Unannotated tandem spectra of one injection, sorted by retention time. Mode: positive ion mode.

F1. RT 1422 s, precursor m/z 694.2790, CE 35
MZ	I
478.266	0.05
479.297	0.13
505.131	0.15
523.096	0.04
536.240	0.13
537.262	0.33
602.216	0.10
618.253	0.05
626.248	0.04
634.067	0.18
644.080	0.16
658.104	0.05
662.256	1.00
676.080	0.05

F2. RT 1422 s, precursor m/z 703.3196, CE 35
MZ	I
300.123	0.06
303.328	0.04
323.107	0.04
522.286	0.06
546.205	0.14
547.664	0.05
552.169	0.06
609.641	0.11
611.171	0.05
635.023	0.06
653.524	0.11
660.161	0.06
671.283	1.00
685.090	0.37

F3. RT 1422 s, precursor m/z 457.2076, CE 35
MZ	I
191.100	0.69
209.132	0.61
277.091	0.24
295.022	0.09
316.168	0.10
323.314	0.10
328.257	0.43
392.874	0.12
405.178	0.10
412.425	0.14
413.256	0.41
420.941	0.15
438.966	1.00
440.141	0.16

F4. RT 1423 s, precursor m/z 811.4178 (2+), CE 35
MZ	I
666.270	0.13
680.222	0.54
680.992	0.17
722.828	0.13
728.161	0.09
736.791	1.00
737.502	0.34
788.299	0.16
788.993	0.07
1065.433	0.07
1066.448	0.09
1164.573	0.08
1165.550	0.19
1222.516	0.09

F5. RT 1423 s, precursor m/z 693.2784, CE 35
MZ	I
478.269	0.17
504.146	0.18
522.074	0.11
536.122	0.43
601.169	0.10
625.253	0.06
633.148	0.16
643.155	0.16
657.167	0.07
661.164	1.00
675.103	0.05

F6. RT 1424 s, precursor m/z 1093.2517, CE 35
MZ	I
1020.302	0.19
1022.528	0.19
1027.398	0.34
1031.731	0.30
1036.130	0.21
1046.331	0.21
1051.323	0.24
1053.105	0.53
1056.110	0.26
1057.437	0.86
1059.895	1.00
1060.752	0.29
1064.428	0.74
1075.541	0.25

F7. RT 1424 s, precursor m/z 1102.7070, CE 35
MZ	I
485.296	0.16
486.274	0.24
487.234	0.09
607.134	0.07
608.379	0.11
647.345	0.17
648.458	0.33
665.261	0.67
666.308	1.00
892.324	0.11
893.250	0.10
1044.536	0.30
1074.004	0.08
1084.528	0.56

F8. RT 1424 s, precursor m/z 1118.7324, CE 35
MZ	I
528.513	0.18
738.140	0.32
809.219	0.41
874.357	0.09
914.194	0.15
956.633	1.00
986.669	0.24
987.559	0.12
988.894	0.47
1075.628	0.13
1078.253	0.96
1086.286	0.07
1087.594	0.32

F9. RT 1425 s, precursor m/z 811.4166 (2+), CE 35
MZ	I
666.180	0.11
666.947	0.06
680.232	0.39
680.929	0.10
722.836	0.10
728.124	0.04
736.940	1.00
788.542	0.17
793.634	0.09
802.107	0.05
1066.455	0.05
1164.535	0.08
1165.511	0.14
1222.431	0.06

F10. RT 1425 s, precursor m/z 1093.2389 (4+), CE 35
MZ	I
1048.767	0.08
1051.268	0.07
1053.141	0.09
1055.522	0.09
1057.642	0.19
1060.207	0.28
1064.570	0.26
1369.855	0.13
1375.352	0.10
1376.059	0.08
1380.949	0.19
1381.614	0.18
1413.374	0.16
1419.067	1.00

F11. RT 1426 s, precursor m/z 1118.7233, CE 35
MZ	I
564.307	0.15
781.267	0.39
826.573	0.11
857.486	0.22
890.199	0.16
903.075	0.14
932.758	0.32
938.228	0.10
957.453	0.29
1080.086	1.00
1091.941	0.39

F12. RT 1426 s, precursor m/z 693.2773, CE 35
MZ	I
401.255	0.04
478.210	0.15
504.168	0.18
522.104	0.08
536.220	0.42
601.216	0.06
625.147	0.05
633.080	0.14
643.193	0.15
657.408	0.05
661.130	1.00
675.049	0.08

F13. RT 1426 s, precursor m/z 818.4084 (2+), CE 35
MZ	I
665.746	0.13
679.744	0.36
680.511	0.24
736.567	0.72
744.254	0.14
778.052	0.52
786.594	1.00
800.596	0.11
801.443	0.09
994.333	0.14
1065.465	0.17
1164.502	0.42
1165.606	0.13
1221.562	0.17

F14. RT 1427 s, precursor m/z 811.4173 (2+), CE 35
MZ	I
666.217	0.13
680.231	0.45
680.985	0.19
722.824	0.13
736.831	1.00
737.553	0.27
788.295	0.18
788.958	0.09
793.663	0.10
1066.532	0.07
1164.559	0.09
1165.538	0.17
1166.534	0.06
1222.543	0.08

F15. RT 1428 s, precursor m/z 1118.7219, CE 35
MZ	I
325.218	0.07
666.227	0.12
668.216	0.07
707.395	0.04
777.317	0.20
810.527	0.16
850.325	0.21
894.436	0.19
989.544	0.16
1089.743	1.00
1100.463	0.11
1102.231	0.53

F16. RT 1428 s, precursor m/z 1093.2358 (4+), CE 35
MZ	I
1031.782	0.07
1051.429	0.08
1053.148	0.16
1055.845	0.08
1057.139	0.11
1060.152	0.33
1064.321	0.23
1364.324	0.09
1369.516	0.13
1375.039	0.13
1381.204	0.34
1412.675	0.24
1413.318	0.10
1418.778	1.00

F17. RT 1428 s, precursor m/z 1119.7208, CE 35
MZ	I
652.000	0.36
653.605	0.39
827.978	0.17
860.237	0.46
925.527	0.66
1030.964	0.21
1065.493	0.62
1068.072	1.00
1086.896	0.49

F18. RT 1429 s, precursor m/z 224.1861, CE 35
MZ	I
161.130	0.04
178.215	0.06
182.139	0.10
182.991	0.26
187.115	0.03
195.856	0.05
196.983	0.18
198.980	0.06
200.785	0.09
206.085	0.12
207.036	1.00
208.099	0.49

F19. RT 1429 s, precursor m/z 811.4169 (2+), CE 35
MZ	I
666.147	0.12
680.244	0.45
680.969	0.10
722.933	0.12
736.356	0.12
736.968	1.00
737.919	0.05
788.358	0.12
793.617	0.10
1066.532	0.06
1164.512	0.06
1165.532	0.16
1166.493	0.05
1222.600	0.07

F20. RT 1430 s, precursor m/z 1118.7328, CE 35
MZ	I
368.318	0.47
477.508	0.17
542.328	0.28
628.072	1.00
747.421	0.55
902.118	0.74
920.296	0.72
938.484	0.24
956.251	0.30
1032.328	0.21
1050.215	0.20
1074.505	0.31
1086.350	0.32
1100.416	0.14

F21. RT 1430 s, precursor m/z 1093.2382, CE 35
MZ	I
1007.792	0.12
1031.708	0.15
1036.153	0.23
1043.516	0.13
1048.968	0.19
1051.553	0.24
1052.654	0.23
1053.504	0.10
1055.314	0.26
1056.097	0.15
1057.455	0.21
1059.979	1.00
1063.953	0.16
1064.556	0.68

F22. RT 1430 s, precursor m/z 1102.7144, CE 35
MZ	I
339.301	0.06
485.323	0.10
486.280	0.25
504.422	0.07
647.368	0.20
648.347	0.21
665.271	0.72
666.230	1.00
893.102	0.06
989.417	0.12
1043.689	0.10
1044.505	0.18
1074.346	0.06
1084.531	0.38

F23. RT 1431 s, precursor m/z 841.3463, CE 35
MZ	I
371.177	0.21
494.272	0.11
522.083	0.16
525.919	0.13
626.006	0.08
629.179	0.61
661.125	1.00
679.332	0.08
684.235	0.10
791.238	0.78
809.132	0.30
811.966	0.07
822.693	0.11
823.319	0.39

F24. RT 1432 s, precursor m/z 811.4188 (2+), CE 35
MZ	I
666.193	0.11
680.277	0.49
680.975	0.15
722.786	0.11
723.513	0.06
736.754	1.00
737.540	0.29
788.509	0.21
793.588	0.08
1066.489	0.09
1164.568	0.08
1165.533	0.20
1166.563	0.06
1222.553	0.07

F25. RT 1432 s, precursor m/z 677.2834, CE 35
MZ	I
383.185	0.16
522.139	0.20
558.813	0.14
565.639	0.19
585.892	0.14
586.508	0.32
596.810	0.29
611.361	0.24
614.455	0.39
617.539	0.25
629.252	0.25
635.366	0.16
645.156	0.83
659.130	1.00

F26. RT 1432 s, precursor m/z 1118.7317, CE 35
MZ	I
672.427	0.44
682.331	0.18
743.782	0.29
762.283	0.52
942.111	0.56
971.551	1.00
987.494	0.84
988.405	0.18
1082.263	0.52
1086.169	0.36
1101.034	0.49

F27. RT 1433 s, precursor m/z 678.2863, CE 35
MZ	I
373.313	0.09
415.276	0.23
467.084	0.16
515.969	0.09
545.338	0.10
562.536	0.15
573.031	0.28
580.517	0.14
592.540	0.09
597.290	0.10
613.434	0.20
646.120	0.12
660.088	1.00
661.563	0.22

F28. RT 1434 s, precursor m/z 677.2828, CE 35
MZ	I
385.375	0.26
495.536	0.08
522.449	0.09
577.128	0.13
587.144	0.13
604.277	0.27
615.173	0.07
617.395	0.06
627.067	0.14
629.312	0.08
640.854	0.11
645.291	0.66
646.254	0.11
659.091	1.00

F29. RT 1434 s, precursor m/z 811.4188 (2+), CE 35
MZ	I
666.262	0.13
679.909	0.18
680.601	0.46
723.043	0.13
736.752	1.00
737.470	0.35
788.477	0.25
793.240	0.06
794.067	0.09
1066.432	0.06
1164.554	0.11
1165.497	0.19
1166.513	0.06
1222.510	0.07

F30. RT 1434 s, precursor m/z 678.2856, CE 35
MZ	I
220.128	0.16
335.215	0.19
354.308	0.16
430.395	0.16
516.193	0.29
562.349	0.20
580.625	0.27
611.542	0.63
617.755	0.69
628.313	0.47
645.878	0.34
660.258	1.00
661.297	0.31
661.982	0.42

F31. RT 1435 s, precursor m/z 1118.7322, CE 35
MZ	I
639.728	0.14
881.444	0.14
882.349	0.22
918.641	0.06
919.854	0.17
924.366	0.24
998.263	0.11
1021.779	0.42
1045.132	0.11
1086.198	0.19
1089.485	1.00
1100.587	0.19

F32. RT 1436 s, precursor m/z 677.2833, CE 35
MZ	I
372.997	0.16
462.400	0.18
466.742	0.10
522.832	0.19
527.033	0.14
557.284	0.18
610.904	0.11
627.204	0.45
640.950	0.27
645.290	0.40
649.595	0.15
650.293	0.16
654.337	0.12
659.071	1.00

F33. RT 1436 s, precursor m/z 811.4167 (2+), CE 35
MZ	I
666.521	0.16
680.367	0.52
681.445	0.04
723.146	0.13
736.446	0.19
737.056	1.00
737.963	0.05
788.570	0.18
793.618	0.12
1066.539	0.08
1164.507	0.08
1165.506	0.16
1166.488	0.04
1222.506	0.07

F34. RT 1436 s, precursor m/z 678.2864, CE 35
MZ	I
386.162	0.29
497.852	0.11
507.337	0.10
516.586	0.16
537.582	0.15
580.336	0.11
598.077	0.17
618.287	0.15
628.291	0.42
642.182	0.29
646.207	0.15
653.238	0.11
660.122	1.00
660.866	0.46

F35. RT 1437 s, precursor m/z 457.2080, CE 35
MZ	I
149.143	0.04
163.151	0.05
173.114	0.05
209.132	1.00
231.028	0.03
377.384	0.04
403.076	0.04
413.294	0.10
421.034	0.08
425.086	0.03
429.025	0.04
439.045	0.21

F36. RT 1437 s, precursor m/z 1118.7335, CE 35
MZ	I
708.305	0.17
734.113	0.54
828.758	0.43
860.577	0.39
876.431	0.67
902.455	0.20
907.609	0.26
1002.532	0.40
1070.045	0.96
1082.540	0.32
1086.408	1.00
1088.578	0.30
1099.847	0.09

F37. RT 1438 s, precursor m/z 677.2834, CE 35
MZ	I
470.418	0.14
482.110	0.13
488.125	0.23
520.303	0.14
522.732	0.28
541.395	0.19
545.238	0.16
590.123	0.25
595.973	0.19
636.813	0.17
645.127	1.00
650.760	0.31
659.107	0.95
660.491	0.18

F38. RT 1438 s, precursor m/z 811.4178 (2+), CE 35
MZ	I
666.320	0.15
680.400	0.57
723.034	0.13
728.015	0.06
736.411	0.22
737.047	1.00
737.892	0.07
788.451	0.23
793.721	0.15
1066.534	0.07
1164.454	0.07
1165.492	0.19
1166.466	0.05
1222.527	0.08

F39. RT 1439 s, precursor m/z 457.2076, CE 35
MZ	I
145.039	0.03
163.105	0.05
191.140	0.45
209.195	1.00
317.053	0.03
364.028	0.07
388.283	0.06
412.036	0.09
413.229	0.07
420.982	0.11
439.081	0.36

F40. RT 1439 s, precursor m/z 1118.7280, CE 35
MZ	I
666.649	0.37
708.471	0.35
757.360	0.23
796.703	0.20
820.552	1.00
859.116	0.25
905.322	0.36
956.340	0.28
957.468	0.19
991.031	0.13
1068.413	0.17
1082.395	0.13
1086.316	0.72

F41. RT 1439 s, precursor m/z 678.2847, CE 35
MZ	I
275.030	0.15
303.273	0.20
305.353	0.11
313.129	0.26
347.250	0.11
405.817	0.43
454.378	0.47
480.257	0.19
516.231	0.34
631.752	0.13
642.714	0.28
646.378	0.85
655.298	1.00
660.054	0.98

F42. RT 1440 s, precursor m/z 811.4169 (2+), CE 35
MZ	I
666.618	0.17
680.263	0.52
681.081	0.18
722.825	0.10
728.090	0.08
736.763	1.00
737.462	0.32
788.557	0.21
794.026	0.09
1066.447	0.09
1164.553	0.07
1165.555	0.24
1166.563	0.06
1222.616	0.08

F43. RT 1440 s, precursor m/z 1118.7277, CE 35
MZ	I
892.758	0.59
924.103	0.63
939.195	0.52
956.820	0.39
1038.657	0.67
1086.836	1.00
1100.836	0.61

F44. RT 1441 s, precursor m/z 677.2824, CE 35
MZ	I
281.290	0.09
355.225	0.08
421.363	0.09
429.111	0.21
453.496	0.21
462.391	0.08
477.801	0.10
488.393	0.09
515.491	0.23
567.851	0.09
571.350	0.15
599.555	0.09
645.379	1.00
659.010	0.51

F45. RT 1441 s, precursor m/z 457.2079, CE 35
MZ	I
191.104	0.35
207.143	0.06
209.168	1.00
251.216	0.06
298.840	0.06
337.140	0.09
351.668	0.07
357.753	0.13
367.374	0.16
403.251	0.07
420.781	0.18
422.306	0.06
439.068	0.71
440.253	0.12

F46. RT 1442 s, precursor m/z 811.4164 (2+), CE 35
MZ	I
666.231	0.12
680.254	0.38
680.999	0.13
722.785	0.09
736.907	1.00
737.924	0.06
788.299	0.10
789.004	0.07
793.639	0.08
1066.466	0.10
1164.473	0.07
1165.525	0.16
1166.496	0.05
1222.490	0.06

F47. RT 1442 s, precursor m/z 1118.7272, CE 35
MZ	I
707.536	0.59
840.552	0.84
937.996	0.98
992.221	0.36
1060.360	1.00
1068.311	0.69
1084.768	0.78
1100.444	0.29

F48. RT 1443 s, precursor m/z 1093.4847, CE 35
MZ	I
1021.181	0.16
1029.297	0.14
1031.935	0.14
1032.608	0.10
1035.927	0.12
1044.261	0.22
1044.900	0.11
1047.302	0.12
1053.003	0.44
1055.235	0.22
1055.902	0.45
1057.430	0.52
1059.991	1.00
1064.492	0.52

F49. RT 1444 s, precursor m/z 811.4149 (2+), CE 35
MZ	I
666.372	0.15
680.249	0.41
680.953	0.13
723.077	0.12
728.430	0.04
736.431	0.23
737.178	1.00
788.525	0.19
793.671	0.09
1066.443	0.05
1164.447	0.07
1165.479	0.16
1166.463	0.06
1222.590	0.07

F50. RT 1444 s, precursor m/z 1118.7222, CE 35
MZ	I
485.454	0.51
766.227	0.50
815.628	0.17
843.377	0.23
957.775	0.49
988.101	0.65
1033.191	1.00
1082.217	0.32
1100.690	0.74

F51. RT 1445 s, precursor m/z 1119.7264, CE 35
MZ	I
451.418	0.40
492.546	0.06
596.273	0.33
647.249	0.30
659.467	0.53
777.657	0.06
875.697	1.00
1065.237	0.28
1075.318	0.32
1076.953	0.30
1101.325	0.46

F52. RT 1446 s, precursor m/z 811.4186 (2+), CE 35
MZ	I
666.511	0.11
680.417	0.48
723.053	0.12
728.062	0.03
736.936	1.00
737.917	0.05
788.474	0.16
793.662	0.10
1065.493	0.03
1066.450	0.06
1164.485	0.05
1165.551	0.14
1166.586	0.05
1222.529	0.08

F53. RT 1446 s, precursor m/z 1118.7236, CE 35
MZ	I
438.284	0.88
608.258	0.39
652.377	0.66
795.314	0.34
870.712	0.25
1041.576	1.00

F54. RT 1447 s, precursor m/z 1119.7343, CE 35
MZ	I
486.473	0.54
541.015	0.38
751.196	0.20
777.732	0.46
875.173	0.31
888.958	0.67
957.208	1.00
972.727	0.51
988.941	0.78

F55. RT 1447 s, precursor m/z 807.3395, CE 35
MZ	I
613.211	0.34
645.275	0.15
652.235	0.04
684.131	0.05
757.176	0.03
775.232	1.00
789.108	0.07

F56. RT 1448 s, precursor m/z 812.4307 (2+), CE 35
MZ	I
667.214	0.11
680.581	0.36
681.414	0.39
723.826	0.21
729.150	0.08
737.063	0.56
737.936	1.00
789.506	0.33
794.648	0.17
1165.502	0.11
1166.454	0.13
1167.497	0.13
1222.794	0.06
1224.569	0.07

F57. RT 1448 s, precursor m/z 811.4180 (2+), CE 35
MZ	I
666.370	0.22
679.781	0.13
680.481	0.60
722.847	0.15
736.427	0.44
737.070	1.00
788.303	0.20
789.002	0.08
793.648	0.11
801.999	0.07
1066.521	0.11
1164.558	0.09
1165.562	0.19
1222.516	0.09

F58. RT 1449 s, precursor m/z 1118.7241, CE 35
MZ	I
666.481	0.70
682.595	1.00
1043.670	0.43
1056.430	0.24
1063.929	0.55
1083.795	0.80

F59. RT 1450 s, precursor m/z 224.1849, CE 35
MZ	I
121.116	0.03
161.036	0.06
164.118	0.04
167.939	0.03
178.063	0.17
180.839	0.03
182.961	0.44
189.191	0.07
196.048	0.10
197.004	0.19
198.818	0.06
206.188	0.20
207.066	1.00
208.192	0.20

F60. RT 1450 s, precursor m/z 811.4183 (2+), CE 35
MZ	I
666.280	0.14
680.240	0.47
680.968	0.14
722.802	0.10
723.490	0.06
736.751	1.00
737.489	0.30
788.544	0.23
793.664	0.06
1065.445	0.06
1066.528	0.08
1164.506	0.09
1165.516	0.17
1222.462	0.08

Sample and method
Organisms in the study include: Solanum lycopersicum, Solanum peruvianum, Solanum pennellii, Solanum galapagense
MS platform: LTQ-FT (Thermo Fisher Scientific)
This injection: organism: Solanum lycopersicum; cultivar: Furikoma; tissue: fruit
Study: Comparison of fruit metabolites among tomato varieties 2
